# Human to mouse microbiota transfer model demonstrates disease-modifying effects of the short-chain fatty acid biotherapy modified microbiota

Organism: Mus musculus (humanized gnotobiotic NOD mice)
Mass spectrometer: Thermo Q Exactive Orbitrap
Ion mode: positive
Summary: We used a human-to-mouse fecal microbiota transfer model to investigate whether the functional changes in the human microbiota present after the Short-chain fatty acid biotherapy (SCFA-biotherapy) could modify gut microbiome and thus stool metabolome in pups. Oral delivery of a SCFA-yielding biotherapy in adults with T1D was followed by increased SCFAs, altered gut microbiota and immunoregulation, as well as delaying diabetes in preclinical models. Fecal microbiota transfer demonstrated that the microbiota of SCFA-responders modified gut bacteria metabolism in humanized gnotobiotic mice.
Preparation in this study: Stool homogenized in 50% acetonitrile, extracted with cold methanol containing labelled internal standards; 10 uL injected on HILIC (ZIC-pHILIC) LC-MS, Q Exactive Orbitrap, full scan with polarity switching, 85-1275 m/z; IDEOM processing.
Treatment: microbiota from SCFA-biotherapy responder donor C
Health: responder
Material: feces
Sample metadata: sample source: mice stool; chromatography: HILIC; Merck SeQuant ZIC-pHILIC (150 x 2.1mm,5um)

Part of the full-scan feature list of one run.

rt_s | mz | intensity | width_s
454 | 291.196 | 1.3e6 | 10
454 | 276.181 | 1.2e6 | 10
454 | 327.217 | 1.1e6 | 6
454 | 621.315 | 1.1e6 | 8
455 | 524.372 | 3.3e6 | 10
455 | 351.155 | 2.9e6 | 11
455 | 273.085 | 2.1e6 | 5
455 | 309.206 | 1.7e6 | 9
455 | 397.197 | 1.5e6 | 7
455 | 293.211 | 1.2e6 | 5
455 | 549.325 | 1.1e6 | 5
455 | 603.303 | 1.0e6 | 5
456 | 639.325 | 4.8e6 | 11
456 | 522.356 | 4.2e6 | 8
456 | 611.268 | 3.9e6 | 5
456 | 239.139 | 3.8e6 | 12
456 | 355.187 | 2.6e6 | 9
456 | 453.846 | 1.9e6 | 13
456 | 238.072 | 1.8e6 | 13
456 | 452.316 | 1.6e6 | 4
456 | 464.313 | 9.9e5 | 5
456 | 400.139 | 4.0e6 | 8
456 | 701.495 | 1.9e6 | 7
456 | 369.166 | 1.9e6 | 8
456 | 285.076 | 1.6e6 | 11
456 | 393.167 | 1.5e6 | 7
456 | 771.214 | 1.4e6 | 14
456 | 316.138 | 1.1e6 | 13
457 | 219.087 | 4.1e6 | 10
457 | 235.108 | 3.9e6 | 11
457 | 243.087 | 3.0e6 | 9
457 | 281.093 | 2.4e6 | 11
457 | 350.123 | 2.2e6 | 9
457 | 361.140 | 2.1e6 | 9
457 | 261.124 | 1.7e6 | 7
457 | 316.321 | 1.7e6 | 8
457 | 366.155 | 1.6e6 | 6
457 | 336.145 | 1.6e6 | 8
457 | 482.324 | 1.4e6 | 6
457 | 368.134 | 1.4e6 | 5
457 | 386.123 | 1.4e6 | 5
457 | 320.162 | 1.3e6 | 7
457 | 450.083 | 1.2e6 | 6
457 | 235.061 | 1.1e6 | 9
458 | 310.129 | 4.9e6 | 8
458 | 374.245 | 4.8e6 | 5
458 | 380.134 | 4.4e6 | 7
458 | 279.136 | 4.1e6 | 15
458 | 253.071 | 3.9e6 | 9
458 | 340.139 | 3.4e6 | 8
458 | 482.361 | 2.9e6 | 5
458 | 326.160 | 2.9e6 | 6
458 | 268.130 | 2.3e6 | 6
458 | 321.144 | 2.2e6 | 19
458 | 301.119 | 2.0e6 | 7
458 | 397.113 | 1.8e6 | 43
458 | 466.321 | 1.7e6 | 5
458 | 378.156 | 1.6e6 | 8
458 | 394.151 | 1.5e6 | 9
458 | 334.129 | 1.4e6 | 6
458 | 379.151 | 1.4e6 | 20
458 | 307.166 | 1.4e6 | 15
458 | 320.113 | 1.3e6 | 9
458 | 651.361 | 1.2e6 | 24
458 | 181.098 | 1.0e6 | 17
459 | 266.125 | 4.8e6 | 5
459 | 324.144 | 4.2e6 | 11
459 | 248.115 | 4.1e6 | 7
459 | 316.285 | 3.7e6 | 11
459 | 336.254 | 3.5e6 | 5
459 | 155.082 | 3.5e6 | 5
459 | 260.129 | 3.5e6 | 5
459 | 338.137 | 3.5e6 | 6
459 | 452.313 | 3.3e6 | 4
459 | 298.097 | 3.3e6 | 5
459 | 468.307 | 3.3e6 | 8
459 | 595.349 | 3.3e6 | 4
459 | 352.139 | 3.2e6 | 7
459 | 323.123 | 3.1e6 | 6
459 | 206.118 | 2.9e6 | 5
459 | 520.282 | 2.9e6 | 5
459 | 280.118 | 2.8e6 | 12
459 | 400.270 | 2.7e6 | 5
459 | 477.143 | 2.7e6 | 9
459 | 337.176 | 2.7e6 | 7
459 | 282.133 | 2.6e6 | 57
459 | 168.114 | 2.6e6 | 5
459 | 318.301 | 2.6e6 | 13
459 | 325.176 | 2.5e6 | 8
459 | 200.140 | 2.4e6 | 5
459 | 317.114 | 2.4e6 | 14
459 | 364.139 | 2.3e6 | 6
459 | 542.272 | 2.3e6 | 5
459 | 326.270 | 2.3e6 | 7
459 | 391.208 | 2.3e6 | 8
459 | 212.128 | 2.2e6 | 9
459 | 297.181 | 2.2e6 | 5
459 | 308.113 | 2.2e6 | 16
459 | 511.286 | 2.2e6 | 4
459 | 208.134 | 2.1e6 | 5
